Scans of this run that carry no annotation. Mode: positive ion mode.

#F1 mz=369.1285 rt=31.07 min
        m/z  Intensität
=======================
   149.0241          57
   151.0137          89
   166.9395          10
   167.0079           5
   194.9972          11
   210.9968          68
   238.9160          44
   238.9898         100
   257.0013          19

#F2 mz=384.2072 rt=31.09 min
        m/z  Intensität
=======================
   133.9862           7
   268.1128          89
   328.1317          72
   338.3207         100

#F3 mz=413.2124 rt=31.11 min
        m/z  Intensität
=======================
   189.0160          36
   204.8863          16
   240.9194           9
   301.1284          29
   301.1419         100
   372.1646          32

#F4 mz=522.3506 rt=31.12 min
        m/z  Intensität
=======================
   105.0740           5
   184.0732         100
   207.0365           7
   308.2704          25
   308.3026          25
   522.3434          11

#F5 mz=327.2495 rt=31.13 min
        m/z  Intensität
=======================
    51.0262           3
    51.9406           3
    67.0553           2
    77.0414           8
    80.9748          19
    98.9851         100
   151.0556           9
   152.0618          44
   153.0673          15
   168.0495           4
   168.0588           8
   174.9871           9
   175.0179           3
   184.8668          19
   202.0831           4
   212.8640           2
   215.0157          13
   215.0285          21
   216.0374           6
   227.0818          11
   228.0910           8
   233.0314           5
   251.0371          15
   251.0513           3
   327.2456          11

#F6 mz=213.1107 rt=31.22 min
        m/z  Intensität
=======================
    84.9606           7
    91.0565          17
   101.0221           7
   125.9858           4
   135.0889          21
   167.0648           7
   168.0774           9
   195.0852          23
   196.0848         100
   196.1033          15
   197.0987          15
   211.0893          47
   213.1136          34

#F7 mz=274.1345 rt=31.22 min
        m/z  Intensität
=======================
    56.8986           4
    57.0749           8
    62.0619           4
    70.0637           5
    70.0708           9
    77.0423          13
    88.0729          10
   106.0891          26
   171.0342           5
   183.0437           7
   201.0465         100
   230.2509           5
   256.2505           9
   256.2601          16
   274.1328          34

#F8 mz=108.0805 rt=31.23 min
        m/z  Intensität
=======================
    50.0251          22
    51.0278          18
    53.0414          21
    65.0375          30
    65.0426          12
    66.0519          10
    67.0466          10
    67.0594           3
    72.9370           4
    77.0419           5
    78.0395          11
    80.0509          41
    91.0513          18
    92.0468          36
    93.0588         100
   108.0827          86

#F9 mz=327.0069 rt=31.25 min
        m/z  Intensität
=======================
    59.0486           2
    77.0386          13
    80.9774           8
    98.9835         100
   152.0627          37
   153.0720          45
   168.0573          27
   168.0756           8
   174.9955          16
   202.0741          17
   215.0212          22
   228.0923          27
   229.0896          18
   233.0228          14
   251.0576          10

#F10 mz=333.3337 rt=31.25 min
        m/z  Intensität
=======================
    58.0643           3
    91.0522          21
    92.0575           8
   241.2808          18
   333.3323         100

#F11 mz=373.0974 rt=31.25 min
        m/z  Intensität
=======================
    73.0486          22
    74.0513           2
   178.9644          10
   180.9617          10
   207.0393           6
   209.0321          11
   222.9387          13
   250.9816          25
   251.9719           9
   252.9613          43
   252.9747          14
   266.9990           5
   267.0167          22
   267.9861          22
   268.9951         100
   283.0519          23
   355.0946          15
   357.0714          66

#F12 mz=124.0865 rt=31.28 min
        m/z  Intensität
=======================
    51.0262           8
    57.9373          50
    64.9770          13
    67.0536          13
    68.0569           4
    78.0366          16
    80.0480           7
    80.0565          14
    83.9424          10
    94.0350          10
    94.0661           8
   124.0895         100

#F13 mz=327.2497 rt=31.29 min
        m/z  Intensität
=======================
    51.0247           1
    77.0425           4
    80.9745           4
    98.9843          16
   152.0622           7
   168.0508           1
   174.9982           3
   215.0208           5
   233.0421           2
   327.2488         100

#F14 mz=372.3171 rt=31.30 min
        m/z  Intensität
=======================
    73.0487          47
    74.0479          14
   101.0631           6
   134.0075           5
   192.0082           2
   193.9903           2
   205.0175          16
   206.0180           2
   208.0079           2
   222.9346          16
   223.9436           9
   248.9821           5
   249.9803           4
   249.9927          14
   250.9606          21
   250.9716           7
   251.9692          51
   251.9811           9
   266.0143          10
   266.9945          54
   268.0013         100
   269.9844          17
   282.0408          13
   282.0500          21
   286.0000           3
   327.0814          11
   355.1031          11
   356.0690          68

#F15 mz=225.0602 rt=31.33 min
        m/z  Intensität
=======================
    51.0286           1
    75.0258           2
   101.9538           6
   120.9986           2
   138.9608           5
   151.0227           3
   164.9685           8
   167.0669          11
   190.9935          11
   191.0101           3
   192.9947          69
   193.0067          27
   195.0787           3
   209.0297         100

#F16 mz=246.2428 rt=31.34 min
        m/z  Intensität
=======================
    70.0690          19
    77.0396          18
    87.0459           5
   142.0825          12
   200.0546          29
   200.1075          22
   228.1279         100
   246.2416          32

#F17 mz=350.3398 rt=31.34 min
        m/z  Intensität
=======================
    69.0711           2
    72.0837          10
    97.1017           8
   129.0517           2
   201.0439          11
   279.0821          13
   321.3156          24
   350.3432         100

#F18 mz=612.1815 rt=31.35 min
        m/z  Intensität
=======================
    73.0508          16
   147.0662          19
   207.0371          12
   221.0843          48
   221.1082           3
   223.0804           9
   265.0254          17
   266.9874           7
   266.9981          34
   267.9817          10
   267.9974          20
   268.9961          22
   281.0595           3
   282.0455          24
   326.9690          15
   328.9791          23
   355.0545          14
   355.0748          39
   356.0774          14
   357.0597         100
   402.9742          25
   417.0418          17
   491.0641           5
   579.0989          15
   579.1107          25

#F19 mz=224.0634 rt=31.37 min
        m/z  Intensität
=======================
    51.9446           5
    73.0502           3
    84.9371           4
    96.9475           8
   114.9498           3
   118.9979           5
   120.0018           3
   133.0079           4
   137.9602           4
   138.9768           1
   141.9296           6
   163.9720           6
   163.9768           3
   176.9762           6
   190.0275           3
   191.0024          17
   192.0009         100
   207.0294          10
   208.0311          90
   210.0095           2

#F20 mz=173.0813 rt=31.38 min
        m/z  Intensität
=======================
    55.0330           6
    55.9344          12
    55.9376          30
    61.0007          13
    69.0503          27
    70.0593          27
    71.0634          71
    72.9378          21
    76.0206          91
    84.9611           7
    88.0117          57
    90.9027         100
    90.9742          31
   103.0314          33
   131.9334          65
   158.0647          10

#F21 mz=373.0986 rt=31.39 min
        m/z  Intensität
=======================
    59.9706           5
    73.0470          31
    74.0514           8
    75.0387           8
    75.0461           2
   129.0598           2
   180.9588           9
   209.0228           9
   223.9330          13
   250.9675           5
   250.9897          36
   251.9728          35
   252.9652          49
   266.9802           7
   267.0008          36
   268.0007          14
   268.1339           7
   268.9958         100
   269.0220           4
   282.0435          15
   283.0565          18
   357.0658          56
   373.1032          17

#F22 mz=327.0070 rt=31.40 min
        m/z  Intensität
=======================
    77.0406          10
    80.9771           5
    98.9844         100
   152.0621          55
   153.0702          32
   168.0600           3
   174.9889          10
   184.8562          11
   215.0273          21
   228.0930           8
   233.0356           4
   251.0340          12
   251.0513          12

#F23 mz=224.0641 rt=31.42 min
        m/z  Intensität
=======================
    51.9456           2
    74.0506           4
    96.9415           2
   118.9966           4
   133.0119           6
   134.0136           2
   149.0228           1
   161.9526           4
   163.9625           9
   165.9844          10
   176.9854           3
   177.9799           3
   180.0059           3
   182.9555           4
   190.0137          11
   191.0042           5
   192.0008          71
   207.0187           3
   207.0345           9
   208.0325         100
   224.0622          10

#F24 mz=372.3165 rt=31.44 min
        m/z  Intensität
=======================
    73.0479          55
    74.0461           4
    74.0511          17
   101.0546           4
   111.0471           6
   129.0614          16
   133.0148           6
   147.0665           7
   179.9539           7
   191.9925           3
   207.0310          18
   207.9915           8
   208.0200           8
   223.9349           8
   248.9820          11
   249.9886          17
   250.9652          40
   250.9798           6
   251.9552          11
   251.9719          29
   265.0311           9
   266.9982          63
   268.0022         100
   282.0513          30
   355.1023          14
   356.0450           7
   356.0747          51

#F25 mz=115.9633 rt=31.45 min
        m/z  Intensität
=======================
    55.0545          23
    55.9376          24
    57.0753          15
    57.9356          28
    57.9413           4
    70.0670         100
    74.9361          45
    74.9459           6
    75.0455           8

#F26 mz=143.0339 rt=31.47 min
        m/z  Intensität
=======================
    53.0022           5
    55.0565          27
    55.9597          54
    56.9419          25
    56.9712          38
    57.0711          38
    57.9377          44
    57.9500          17
    59.9347          39
    60.9899          34
    71.9541          59
    72.9381          19
    83.0481          20
    83.9354          60
    84.9514          13
    84.9614          27
   100.9550          22
   101.9500          22
   143.0314         100

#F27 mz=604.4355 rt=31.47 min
        m/z  Intensität
=======================
    55.0581           7
    73.0647          16
    87.0434           3
   147.0995           6
   147.1066          29
   165.0923          30
   227.1200          20
   447.2571           7
   495.3617           7
   587.4119         100
   587.4381          64

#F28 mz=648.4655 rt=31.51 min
        m/z  Intensität
=======================
    73.0649          13
   101.0553           4
   147.1017          50
   165.0991          10
   261.2322          12
   631.4235         100
   631.4631          28
   648.4748          96

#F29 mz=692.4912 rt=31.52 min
        m/z  Intensität
=======================
    89.0642           5
   147.0756          17
   147.0966          35
   675.4513         100
   675.4763          19

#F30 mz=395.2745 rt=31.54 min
        m/z  Intensität
=======================
   156.9816          39
   165.0031          80
   218.0468          23
   228.1982         100

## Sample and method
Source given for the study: vinegar
Instrument: Agilent 5977B,  TripleTOF5600
Material: commercial vinegar
Data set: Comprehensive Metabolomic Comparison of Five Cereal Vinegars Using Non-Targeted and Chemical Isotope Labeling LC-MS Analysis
